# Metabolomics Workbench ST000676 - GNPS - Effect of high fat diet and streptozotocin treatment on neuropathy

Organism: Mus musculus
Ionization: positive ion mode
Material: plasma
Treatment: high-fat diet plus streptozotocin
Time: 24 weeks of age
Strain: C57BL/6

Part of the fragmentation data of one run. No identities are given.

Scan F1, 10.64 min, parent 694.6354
strong (>30%): 370.355 371.360 372.363 579.538 694.634
medium (5-30%): 369.352 373.369
weak (<5%): 677.620

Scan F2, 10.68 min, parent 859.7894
strong (>30%): 577.520 859.782
medium (5-30%): 562.525 603.536 842.770
weak (<5%): 560.513 561.526 563.548 564.540 575.510 579.533 600.501 841.773

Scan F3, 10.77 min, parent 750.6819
strong (>30%): 102.090 750.680
medium (5-30%): 88.110 102.126 369.355 470.433
weak (<5%): 320.194 470.459 609.527 715.599 733.708 733.769

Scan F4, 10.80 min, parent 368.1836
strong (>30%): 88.113 89.116
medium (5-30%): 90.121

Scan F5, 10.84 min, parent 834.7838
strong (>30%): 537.525 561.525 834.795
medium (5-30%): 184.072 575.505 774.576 817.774
weak (<5%): 774.619

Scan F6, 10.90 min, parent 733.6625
strong (>30%): 674.593 733.666
medium (5-30%): 59.063 411.406 412.398 716.552
weak (<5%): 149.128 191.176

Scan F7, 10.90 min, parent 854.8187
strong (>30%): 854.808
medium (5-30%): 552.508 553.516 579.532 580.533 581.545
weak (<5%): 533.537 551.505 555.512 557.524 559.547 566.521 567.532 580.578 803.645 837.564 837.746 837.780

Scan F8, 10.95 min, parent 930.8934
strong (>30%): 601.521 603.537 629.554 631.568 633.584
medium (5-30%): 575.505 605.551 657.584 871.774 872.781 913.825

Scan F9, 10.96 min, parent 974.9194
strong (>30%): 873.781
medium (5-30%): 88.113 872.782

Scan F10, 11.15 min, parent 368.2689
strong (>30%): 88.112 89.115 368.273
medium (5-30%): 90.120 323.314
weak (<5%): 199.965

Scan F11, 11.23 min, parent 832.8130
strong (>30%): 535.547 559.546 832.813
medium (5-30%): 533.531 561.565
weak (<5%): 531.517 649.521 773.528 815.782

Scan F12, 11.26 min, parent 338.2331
strong (>30%): 59.062 60.082
medium (5-30%): 55.057 60.064 84.088 88.114 121.100 149.022 205.085 255.154 256.265 277.950 279.158 280.168 303.304 321.322
weak (<5%): 101.058 259.982

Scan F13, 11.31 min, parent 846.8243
strong (>30%): 549.562 846.834
medium (5-30%): 545.529 547.548 573.562
weak (<5%): 559.545 561.558 575.579 829.804

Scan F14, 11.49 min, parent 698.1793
strong (>30%): 638.162 698.184
medium (5-30%): 521.146 594.169 656.177

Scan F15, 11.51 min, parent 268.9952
strong (>30%): 104.990 166.951 186.994
medium (5-30%): 147.002 164.954 194.956 210.999 251.959 251.970
weak (<5%): 88.109 101.015 128.955 184.968 196.122 208.968 251.201 252.161 252.190

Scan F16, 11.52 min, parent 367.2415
strong (>30%): 88.112 89.115

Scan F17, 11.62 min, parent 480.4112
strong (>30%): 88.112 89.115
medium (5-30%): 167.993 462.253
weak (<5%): 90.118 414.270 462.228 463.375
